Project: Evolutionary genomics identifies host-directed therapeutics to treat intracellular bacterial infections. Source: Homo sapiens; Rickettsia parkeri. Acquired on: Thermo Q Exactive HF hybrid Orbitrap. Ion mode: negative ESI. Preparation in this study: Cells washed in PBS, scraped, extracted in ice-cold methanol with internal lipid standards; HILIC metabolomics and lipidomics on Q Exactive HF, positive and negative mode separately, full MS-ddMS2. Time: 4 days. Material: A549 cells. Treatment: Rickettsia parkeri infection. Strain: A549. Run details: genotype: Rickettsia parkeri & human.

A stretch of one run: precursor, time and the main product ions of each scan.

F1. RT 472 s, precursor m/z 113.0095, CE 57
50.655[531]
56.331[548]
64.095[449]
84.991[1000]

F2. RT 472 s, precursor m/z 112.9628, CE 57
63.905[469]
84.952[476]
84.991[1000]
96.121[445]
96.135[491]

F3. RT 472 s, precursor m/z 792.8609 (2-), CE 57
112.986[1000]
113.006[21]
180.973[120]
248.961[389]
302.693[37]
316.948[463]
384.882[29]
384.935[409]
452.923[255]
520.912[121]
588.895[56]
656.885[32]

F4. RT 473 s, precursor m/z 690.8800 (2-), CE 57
101.565[35]
110.495[30]
112.532[29]
112.986[1000]
146.391[28]
180.973[141]
248.961[310]
265.564[31]
287.870[33]
316.947[320]
384.937[169]
452.921[127]
498.426[29]
520.909[94]
588.897[65]
959.017[31]
1094.021[34]
1284.429[35]

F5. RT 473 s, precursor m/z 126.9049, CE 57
50.788[13]
52.436[12]
63.228[13]
74.830[13]
126.905[1000]

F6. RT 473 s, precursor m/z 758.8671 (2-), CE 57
112.986[1000]
114.531[29]
150.159[31]
150.470[34]
180.974[167]
248.960[383]
260.792[33]
316.947[297]
384.935[219]
437.076[38]
452.922[199]
520.911[160]
564.180[35]
588.898[166]
656.891[41]

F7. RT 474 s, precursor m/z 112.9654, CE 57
59.119[703]
73.059[789]
78.554[681]
83.998[1000]
84.991[986]
94.303[740]

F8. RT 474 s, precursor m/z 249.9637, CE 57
85.002[63]
112.986[987]
113.989[1000]
145.895[51]
154.182[58]

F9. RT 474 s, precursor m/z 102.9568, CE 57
55.447[1000]
57.416[893]
58.374[818]
60.645[889]
61.486[807]
98.945[948]

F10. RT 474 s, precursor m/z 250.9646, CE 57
79.008[112]
84.000[123]
112.986[1000]
114.990[961]

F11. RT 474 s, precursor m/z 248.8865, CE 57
112.986[1000]
180.973[23]

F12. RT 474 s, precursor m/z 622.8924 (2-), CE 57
92.293[135]
107.809[138]
112.985[1000]
162.432[151]
180.973[228]
244.910[150]
248.962[471]
267.803[157]
271.932[141]
316.948[397]
706.872[173]
1205.226[149]

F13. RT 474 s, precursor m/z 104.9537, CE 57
68.760[889]
75.809[812]
93.589[1000]

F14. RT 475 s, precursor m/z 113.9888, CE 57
80.599[1000]
87.992[1000]

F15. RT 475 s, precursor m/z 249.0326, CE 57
112.986[1000]
180.973[23]

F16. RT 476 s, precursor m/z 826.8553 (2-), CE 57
114.167[115]
180.973[703]
248.960[1000]
316.948[884]
320.806[129]
384.935[358]
452.922[500]
520.910[430]
544.544[111]
588.899[468]
656.882[339]
792.854[263]
818.816[133]
870.441[135]
1043.106[137]

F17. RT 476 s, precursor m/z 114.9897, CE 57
55.417[843]
86.577[964]
104.930[1000]

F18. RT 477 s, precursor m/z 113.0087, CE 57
52.247[954]
52.335[1000]
73.467[886]
91.178[830]

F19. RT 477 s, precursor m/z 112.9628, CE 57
68.996[793]
84.016[48]
84.991[1000]

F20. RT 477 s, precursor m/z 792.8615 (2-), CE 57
112.986[1000]
121.898[27]
138.797[25]
179.415[24]
180.973[133]
204.642[26]
213.503[31]
222.246[29]
237.112[27]
248.961[445]
316.948[428]
384.936[412]
452.923[227]
520.909[106]
588.901[70]
647.786[29]
656.885[40]

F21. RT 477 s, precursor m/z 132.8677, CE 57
71.014[17]
115.004[17]
132.868[1000]

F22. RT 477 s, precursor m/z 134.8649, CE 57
75.009[48]
134.865[1000]

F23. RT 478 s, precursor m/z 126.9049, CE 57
89.078[10]
126.905[1000]

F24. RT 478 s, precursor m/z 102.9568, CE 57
75.564[638]
87.925[1000]

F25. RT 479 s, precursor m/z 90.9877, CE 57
50.071[802]
54.005[799]
58.024[788]
58.944[705]
60.024[1000]
61.001[768]
68.902[911]
73.901[877]
86.985[985]

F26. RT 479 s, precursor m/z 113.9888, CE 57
50.943[845]
52.109[844]
58.684[901]
69.042[1000]

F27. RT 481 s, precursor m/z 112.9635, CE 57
68.996[1000]

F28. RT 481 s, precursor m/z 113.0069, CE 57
53.198[28]
68.996[1000]
76.542[30]
77.414[34]
84.991[132]

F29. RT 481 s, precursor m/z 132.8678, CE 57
71.014[10]
115.003[17]
132.868[1000]

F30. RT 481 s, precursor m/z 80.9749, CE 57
51.168[1000]
56.865[935]

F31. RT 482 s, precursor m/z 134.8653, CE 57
59.014[9]
72.993[20]
75.009[133]
117.019[11]
134.865[1000]

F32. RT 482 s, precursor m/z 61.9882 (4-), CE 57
61.988[1000]
64.835[12]
66.886[10]
96.220[11]
99.410[11]
118.442[11]
122.616[10]
246.019[12]

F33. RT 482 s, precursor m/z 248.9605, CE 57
51.148[20]
51.409[21]
63.910[23]
67.480[23]
112.986[1000]
155.379[26]
180.973[31]

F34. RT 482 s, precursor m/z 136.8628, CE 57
113.518[12]
136.863[1000]

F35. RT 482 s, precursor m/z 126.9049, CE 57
116.934[8]
126.905[1000]

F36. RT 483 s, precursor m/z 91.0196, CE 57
55.671[918]
57.659[912]
58.277[1000]
68.270[954]
88.058[921]

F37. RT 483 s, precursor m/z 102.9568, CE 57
60.334[893]
72.385[753]
93.585[1000]

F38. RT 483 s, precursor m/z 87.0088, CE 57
71.309[599]
87.009[1000]

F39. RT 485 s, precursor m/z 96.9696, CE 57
78.959[1000]
96.970[133]

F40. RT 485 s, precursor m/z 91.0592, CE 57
67.380[34]
70.149[33]
91.059[1000]

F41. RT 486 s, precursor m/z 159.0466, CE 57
91.059[1000]

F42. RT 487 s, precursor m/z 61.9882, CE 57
61.988[1000]

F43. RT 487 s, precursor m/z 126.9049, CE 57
83.991[9]
126.905[1000]

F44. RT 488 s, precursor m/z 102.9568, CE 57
54.794[680]
56.701[816]
68.793[712]
87.925[1000]

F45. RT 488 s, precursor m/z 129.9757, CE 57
61.988[1000]
87.975[128]
88.078[123]
91.897[122]

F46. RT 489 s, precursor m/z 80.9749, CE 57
56.066[1000]
67.931[971]
70.628[974]

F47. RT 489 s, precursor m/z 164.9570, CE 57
78.959[962]
96.969[1000]
115.504[41]
151.736[39]

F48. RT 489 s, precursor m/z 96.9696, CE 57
78.959[1000]
96.970[125]

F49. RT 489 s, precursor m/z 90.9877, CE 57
58.527[884]
67.638[1000]

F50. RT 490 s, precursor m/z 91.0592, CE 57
90.933[255]
91.059[1000]

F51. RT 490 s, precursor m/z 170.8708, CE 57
51.775[39]
52.642[39]
62.868[38]
64.600[41]
70.691[37]
86.139[36]
126.881[1000]

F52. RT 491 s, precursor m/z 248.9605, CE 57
50.070[76]
52.526[79]
82.585[78]
112.986[1000]
153.417[86]
182.502[93]
218.829[122]

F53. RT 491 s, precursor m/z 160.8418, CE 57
63.303[42]
73.920[51]
80.623[44]
96.775[47]
160.842[1000]

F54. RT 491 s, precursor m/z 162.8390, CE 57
92.996[94]
118.992[112]
162.839[1000]

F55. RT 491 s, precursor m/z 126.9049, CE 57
126.882[47]
126.905[1000]
126.933[19]

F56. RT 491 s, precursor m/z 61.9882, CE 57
61.988[1000]

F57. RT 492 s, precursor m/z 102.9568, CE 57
61.631[647]
75.811[600]
87.925[1000]

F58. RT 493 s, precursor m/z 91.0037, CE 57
81.346[1000]

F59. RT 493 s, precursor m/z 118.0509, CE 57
65.811[112]
72.009[664]
74.025[1000]
78.514[99]
118.051[162]

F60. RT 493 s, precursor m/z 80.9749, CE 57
63.593[1000]
70.386[843]
73.858[963]

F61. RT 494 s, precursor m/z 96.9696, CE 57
78.959[1000]
96.970[115]

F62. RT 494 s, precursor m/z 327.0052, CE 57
72.009[42]
74.025[35]
83.993[27]
102.949[64]
118.051[100]
122.894[345]
146.938[51]
161.941[138]
163.957[69]
174.007[28]
179.951[70]
190.928[52]
207.947[1000]
259.091[121]

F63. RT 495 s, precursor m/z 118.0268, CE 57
72.009[573]
74.025[1000]

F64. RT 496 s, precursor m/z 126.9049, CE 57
126.878[11]
126.905[1000]

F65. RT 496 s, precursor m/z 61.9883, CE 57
53.973[6]
61.988[1000]

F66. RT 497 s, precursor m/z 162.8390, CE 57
53.055[45]
92.996[102]
118.992[84]
162.839[1000]

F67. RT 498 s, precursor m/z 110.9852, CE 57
78.959[1000]
110.985[27]

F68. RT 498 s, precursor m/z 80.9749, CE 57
80.963[1000]

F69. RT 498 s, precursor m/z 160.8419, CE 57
71.349[41]
79.873[45]
81.174[44]
94.494[44]
101.877[50]
148.231[43]
160.842[1000]

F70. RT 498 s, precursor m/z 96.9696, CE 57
78.959[1000]
96.970[113]

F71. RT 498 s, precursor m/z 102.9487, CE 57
50.496[385]
50.766[379]
55.481[367]
55.877[396]
79.852[398]
87.925[1000]
88.429[381]

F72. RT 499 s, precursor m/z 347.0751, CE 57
78.959[753]
104.920[570]
113.025[1000]
118.995[506]
126.003[505]
152.905[600]
161.046[923]
162.843[518]
210.911[729]

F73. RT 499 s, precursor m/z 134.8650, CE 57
58.945[33]
72.993[36]
75.009[318]
104.926[41]
134.865[1000]

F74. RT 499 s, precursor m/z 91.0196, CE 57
65.165[865]
70.125[896]
74.205[853]
85.313[1000]
